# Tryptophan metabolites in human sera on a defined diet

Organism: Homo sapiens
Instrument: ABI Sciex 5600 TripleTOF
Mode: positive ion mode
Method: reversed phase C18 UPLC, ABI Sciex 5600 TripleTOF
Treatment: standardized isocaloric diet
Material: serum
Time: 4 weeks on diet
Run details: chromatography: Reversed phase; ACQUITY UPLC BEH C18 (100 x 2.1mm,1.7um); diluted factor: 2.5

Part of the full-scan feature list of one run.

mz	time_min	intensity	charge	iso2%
491.428	15.76	2.0e3	1	-
55.044	15.76	3.8e2	-	-
485.368	15.79	1.1e3	1	-
336.364	15.79	5.4e2	-	-
449.202	15.83	6.8e2	-	-
406.386	15.83	5.1e2	-	-
342.317	15.83	4.1e2	-	-
393.378	15.83	3.8e2	-	-
341.305	15.87	8.3e2	-	-
473.400	15.87	7.1e2	-	-
427.353	15.87	4.6e2	-	-
297.276	15.87	4.2e2	-	-
467.356	15.87	3.9e2	-	-
364.351	15.91	3.8e2	2	-
280.294	16.02	2.3e3	1	-
341.343	16.06	1.1e3	-	-
359.356	16.06	1.0e3	1	-
344.328	16.06	4.5e2	-	-
310.345	16.10	1.9e4	1	3
419.364	16.10	4.1e2	1	-
378.369	16.14	4.5e2	2	-
255.224	16.22	2.1e3	2	-
354.294	16.22	5.8e2	-	-
384.370	16.25	2.3e3	-	-
397.379	16.25	1.8e3	2	-
305.190	16.25	8.1e2	-	-
370.353	16.25	8.0e2	2	-
228.220	16.25	7.4e2	-	-
250.205	16.25	5.4e2	-	-
352.361	16.25	4.9e2	-	-
226.204	16.25	4.4e2	-	-
217.127	16.25	4.0e2	-	-
303.265	16.37	7.7e2	-	-
488.541	16.37	4.3e2	-	-
283.294	16.41	2.0e3	1	-
265.281	16.41	1.3e3	1	-
336.317	16.45	6.7e3	2	-
380.321	16.48	2.5e3	1	-
364.300	16.52	4.4e2	2	-
355.324	16.60	7.6e2	-	-
228.220	16.60	7.2e2	-	-
328.804	16.60	5.1e2	-	-
340.396	16.64	4.7e3	-	-
279.263	16.64	3.4e3	1	-
338.380	16.64	2.4e3	1	-
487.417	16.64	2.2e3	1	27
443.386	16.64	2.0e3	1	-
399.354	16.64	1.2e3	1	-
469.443	16.64	1.1e3	1	-
482.462	16.64	6.8e2	1	-
491.428	16.64	5.8e2	1	-
465.432	16.64	3.9e2	-	-
421.406	16.64	3.8e2	-	-
336.363	16.68	5.3e3	1	-
328.300	16.68	2.9e3	2	-
184.092	16.68	1.2e3	1	-
427.295	16.68	5.3e2	1	-
319.335	16.68	4.1e2	-	-
438.342	16.68	3.8e2	-	-
341.399	16.79	1.2e3	1	-
365.843	16.83	4.1e2	2	-
256.291	16.87	3.2e4	1	-
380.321	16.87	9.2e2	1	-
371.359	16.87	9.2e2	-	-
356.335	16.91	8.9e3	-	-
356.837	16.91	8.1e3	-	-
393.340	16.91	1.4e3	1	-
200.184	16.91	1.1e3	-	-
384.318	16.91	4.0e2	-	-
365.342	16.98	7.1e2	-	-
413.314	17.02	3.0e4	1	-
391.329	17.02	1.9e4	1	-
279.189	17.02	2.7e3	1	4
261.176	17.02	2.1e3	1	3
113.142	17.02	9.7e2	-	-
167.050	17.02	6.5e2	-	-
437.395	17.02	4.0e2	-	-
350.334	17.06	1.1e3	-	-
385.374	17.06	7.6e2	-	-
357.339	17.14	1.3e3	-	-
149.037	17.17	2.9e3	1	-
415.320	17.17	2.5e3	-	-
398.809	17.17	1.9e3	-	-
436.393	17.17	1.6e3	1	-
122.107	17.17	1.6e3	-	-
384.872	17.17	1.3e3	-	-
412.005	17.17	8.0e2	-	-
67.033	17.17	8.0e2	-	-
305.192	17.17	8.0e2	1	-
124.097	17.17	7.1e2	-	-
429.292	17.17	7.0e2	-	-
391.822	17.17	6.7e2	-	-
108.089	17.17	6.5e2	1	-
350.836	17.17	5.6e2	-	-
303.255	17.17	4.1e2	-	-
475.428	17.17	4.0e2	-	-
408.299	17.17	4.0e2	-	-
412.353	17.17	3.7e2	-	-
351.291	17.33	4.5e2	1	-
385.373	17.37	4.0e2	-	-
399.816	17.40	8.2e2	-	-
441.349	17.40	5.2e2	-	-
282.310	17.48	2.7e4	1	3
329.285	17.48	2.4e3	1	-
265.281	17.48	9.1e2	1	-
427.296	17.48	5.5e2	1	-
270.309	17.52	1.2e3	1	-
269.256	17.56	1.1e3	-	-
237.247	17.56	8.2e2	-	-
255.260	17.56	7.4e2	-	-
478.386	17.71	1.4e3	1	19
313.309	17.71	7.1e2	1	-
337.205	17.71	6.6e2	1	50
399.311	17.79	1.0e3	1	-
411.818	17.79	8.8e2	-	-
150.142	17.79	6.1e2	-	-
390.818	17.79	5.2e2	-	-
282.310	17.83	8.5e3	1	3
371.862	17.86	3.8e2	-	-
305.282	17.98	3.0e3	1	-
353.842	18.06	6.6e2	2	-
457.405	18.06	4.9e2	1	-
184.092	18.17	2.4e3	-	-
264.297	18.17	1.4e3	1	-
353.340	18.17	1.4e3	-	-
447.390	18.17	5.3e2	1	-
342.241	18.17	5.3e2	2	-
380.296	18.17	5.2e2	2	-
344.329	18.21	4.5e3	2	-
371.309	18.21	1.6e3	2	-
319.299	18.29	8.3e2	-	-
343.325	18.40	3.5e4	2	-
263.266	18.44	4.3e3	1	-
281.279	18.44	4.2e3	1	-
352.332	18.44	6.4e2	-	-
245.253	18.48	9.3e2	1	-
322.300	18.48	6.2e2	2	-
265.300	18.48	3.7e2	-	-
331.300	18.59	4.7e2	-	-
366.415	18.71	2.6e3	1	6
357.343	19.01	2.3e3	2	-
411.818	19.01	2.3e3	2	-
412.826	19.01	1.8e3	1	9
478.385	19.01	1.5e3	1	5
399.817	19.01	1.0e3	2	-
409.803	19.01	9.7e2	2	-
319.231	19.01	6.0e2	1	-
337.206	19.01	5.3e2	-	-
429.423	19.01	5.1e2	1	-
385.326	19.01	5.1e2	2	-
403.827	19.01	4.2e2	2	-
228.220	19.05	5.7e2	-	-
226.204	19.05	3.8e2	1	-
369.394	19.09	6.2e3	1	6
408.356	19.09	5.3e2	-	-
335.162	19.32	4.0e2	1	-
102.021	19.55	4.6e2	-	-
116.986	19.55	4.0e2	-	-
104.017	19.63	6.1e2	-	-
158.017	19.63	5.0e2	-	-
